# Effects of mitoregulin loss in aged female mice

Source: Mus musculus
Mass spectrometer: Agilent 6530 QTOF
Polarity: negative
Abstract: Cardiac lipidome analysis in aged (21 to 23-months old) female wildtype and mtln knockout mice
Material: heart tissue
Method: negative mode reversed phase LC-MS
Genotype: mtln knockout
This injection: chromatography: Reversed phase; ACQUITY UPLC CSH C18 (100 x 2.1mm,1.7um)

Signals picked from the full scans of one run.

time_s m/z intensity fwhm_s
109 325.2 1.0e3 19
109 271.2 7.5e2 16
110 612.3 2.7e3 18
114 253.2 7.6e2 12
116 588.3 1.9e3 19
119 564.3 7.1e3 18
120 552.3 1.2e3 12
125 367.2 6.2e2 11
125 188.1 6.1e2 16
127 279.2 2.4e3 14
128 468.3 1.2e3 15
129 144.1 1.0e3 14
139 648.3 6.0e2 14
141 585.3 9.9e3 14
141 621.3 1.1e3 15
143 540.3 4.6e4 11
146 347.2 1.0e4 12
146 301.2 1.3e3 13
147 452.3 1.1e3 13
152 255.2 1.7e3 14
152 444.3 1.3e3 13
153 301.2 5.6e2 13
155 485.3 8.8e3 14
156 573.4 6.9e3 13
156 566.3 3.5e3 14
156 299.3 6.5e2 18
163 188.1 9.2e2 15
163 144.1 1.7e3 16
163 327.3 8.5e2 14
164 470.3 2.2e3 13
165 281.2 3.6e3 13
167 282.3 7.1e2 14
169 473.3 5.3e3 11
171 390.3 5.7e2 11
176 554.3 7.6e2 13
184 461.3 8.5e2 11
201 126.9 4.6e3 36
202 301.2 1.3e3 11
205 489.3 6.3e2 13
209 1091.7 9.5e2 8
210 568.4 6.9e4 11
210 451.2 6.3e2 9
215 480.3 3.0e3 10
215 283.3 6.6e2 11
220 227.2 3.8e3 8
221 681.3 7.7e3 6
221 671.3 1.2e3 6
221 863.5 8.3e2 5
222 698.3 1.4e3 6
222 377.3 8.3e2 28
223 763.2 7.3e2 8
225 341.3 2.0e3 6
227 655.4 8.3e2 6
227 327.2 1.8e4 8
227 667.3 1.5e3 8
228 475.3 5.2e3 9
231 375.2 4.3e3 7
233 465.3 1.3e3 11
233 365.2 6.7e2 9
234 375.3 3.5e3 6
234 464.3 1.2e3 7
234 667.5 1.1e3 6
234 367.2 5.6e2 7
236 303.2 1.0e4 6
237 582.4 7.1e2 9
237 711.4 1.4e3 6
240 723.4 8.0e2 9
242 279.2 8.6e3 6
242 329.2 2.9e3 5
246 709.3 1.4e3 4
247 359.2 1.3e3 6
250 643.3 3.4e3 6
250 242.2 1.6e3 5
252 419.2 6.1e4 5
255 669.3 3.0e3 5
261 449.2 8.0e2 6
262 481.2 6.1e2 6
263 419.2 2.1e4 6
263 739.4 5.2e3 4
263 581.3 8.4e2 4
264 384.3 1.1e3 6
264 674.5 8.1e2 4
264 477.3 7.4e2 9
264 465.3 1.1e4 9
264 657.5 1.4e3 5
264 301.2 1.1e3 7
264 505.3 7.5e2 4
265 377.3 4.0e3 6
265 511.5 1.2e3 7
265 113.0 1.1e3 14
265 447.3 1.0e3 5
265 339.2 8.7e2 6
266 255.2 3.4e4 7
266 540.3 1.0e3 4
266 587.5 5.6e2 5
266 311.2 1.6e3 6
266 331.3 1.4e3 5
266 325.2 1.4e3 7
266 124.0 8.3e2 8
266 459.2 6.8e2 8
266 297.2 5.9e2 6
266 242.2 5.8e2 10
267 126.9 1.8e4 17
267 613.5 1.8e3 4
270 739.4 3.7e3 4
271 281.2 7.7e3 5
271 1075.5 1.5e3 4
271 487.3 1.3e3 5
271 479.3 9.5e2 6
271 395.3 8.5e2 7
272 639.6 9.9e2 5
273 393.3 1.9e3 6
273 723.6 1.7e3 6
273 524.3 7.3e2 4
274 403.3 5.8e3 6
279 501.2 9.6e2 6
279 519.2 6.4e2 6
281 205.1 6.7e2 4
282 697.4 2.6e3 5
282 743.4 9.0e2 4
282 733.3 6.5e2 5
289 663.4 1.5e3 5
293 423.3 9.1e2 4
296 1059.5 1.7e3 6
303 412.3 1.4e4 6
304 443.2 2.9e5 6
304 489.3 3.5e3 7
304 479.2 3.4e3 6
305 982.7 2.3e3 6
305 481.2 1.5e3 7
305 540.4 9.7e2 3
309 1077.8 2.2e3 3
310 905.8 3.0e3 4
310 402.3 2.1e3 5
310 404.3 6.6e2 5
311 538.4 9.7e4 4
311 865.5 2.9e4 4
311 126.9 2.3e4 11
311 791.5 2.5e3 5
311 952.6 1.2e3 4
311 606.4 6.4e2 4
311 474.4 6.4e2 3
311 124.0 4.4e3 5
311 767.5 3.1e3 6
311 650.6 1.8e3 5
311 311.2 1.6e3 6
311 778.5 1.0e3 6
311 339.2 9.0e2 7
311 297.2 7.2e2 6
312 283.3 9.2e4 5
312 987.6 3.1e3 4
312 325.2 1.7e3 6
312 377.3 1.4e3 6
312 329.3 1.3e3 6
312 985.6 1.2e3 5
312 567.5 1.1e3 7
312 697.5 9.5e2 4
312 459.2 6.2e2 6
313 564.4 2.4e3 4
313 804.5 9.9e2 6
313 841.5 1.7e4 4
313 560.4 1.9e3 4
313 577.2 1.5e3 5
315 309.3 5.6e2 3
316 867.5 4.5e3 5
318 817.5 2.1e4 5
318 604.5 1.7e3 5
318 677.4 9.7e2 8
322 913.6 1.3e3 4
324 1043.5 7.9e2 4
325 915.6 2.2e3 4
325 580.3 7.1e2 4
328 793.5 1.6e3 8
329 691.4 4.0e3 6
330 843.5 6.3e2 6
332 517.3 1.5e4 5
332 819.5 8.2e2 6
333 769.5 7.9e3 6
335 1351.7 1.1e3 5
337 896.5 1.2e3 6
338 564.3 3.2e3 4
338 663.2 7.4e2 7
338 549.2 5.4e3 7
343 605.4 1.0e3 5
345 872.5 7.9e3 7
345 795.5 6.0e2 8
347 808.5 5.8e2 6
348 821.6 3.7e3 6
349 819.5 3.9e3 7
353 719.5 1.2e3 6
354 922.6 8.8e3 6
355 784.5 7.3e3 6
358 588.5 6.8e2 6
359 822.5 8.7e3 6
359 795.5 9.0e2 8
360 483.3 1.1e3 7
360 881.5 1.2e3 5
360 446.4 5.8e2 6
361 745.5 4.4e3 7
362 824.5 5.5e3 6
